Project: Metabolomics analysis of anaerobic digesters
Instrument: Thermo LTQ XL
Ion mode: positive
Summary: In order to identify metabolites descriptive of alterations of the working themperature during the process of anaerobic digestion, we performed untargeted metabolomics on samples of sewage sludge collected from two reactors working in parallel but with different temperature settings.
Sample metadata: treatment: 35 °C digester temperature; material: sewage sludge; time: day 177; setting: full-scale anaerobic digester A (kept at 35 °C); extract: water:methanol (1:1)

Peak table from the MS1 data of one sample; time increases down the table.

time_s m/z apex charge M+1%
6 88.075 3.2e5 - -
7 104.992 1.8e4 - -
7 124.087 1.4e4 - -
7 105.042 1.2e4 - -
14 88.075 3.4e5 - -
14 325.072 1.6e4 - -
14 326.067 1.3e4 - -
17 60.044 4.2e5 - -
17 268.096 1.8e4 - -
17 286.107 1.5e4 - -
19 88.075 3.2e5 1 2
19 326.068 1.0e4 - -
19 288.117 8.2e3 - -
20 81.044 9.6e3 - -
20 286.099 7.4e3 - -
21 60.044 3.8e5 - -
21 131.081 9.6e3 - -
22 118.086 1.3e4 - -
23 64.015 4.1e5 - -
23 403.110 1.2e4 - -
24 60.044 3.2e5 - -
24 344.225 1.4e5 1 13
24 358.241 6.4e4 1 14
24 365.155 1.8e4 - -
24 387.136 7.6e3 - -
25 268.103 2.2e5 1 6
25 330.209 8.9e4 1 18
25 316.194 1.1e4 - -
25 351.138 1.1e4 - -
25 389.095 1.0e4 - -
25 379.170 8.2e3 - -
26 260.933 1.7e4 - -
26 590.480 1.3e4 - -
26 591.483 9.3e3 - -
26 576.464 8.9e3 - -
27 604.496 8.7e3 - -
28 83.060 1.6e4 - -
28 492.323 1.2e4 - -
28 114.091 9.5e3 - -
29 88.075 2.9e5 - -
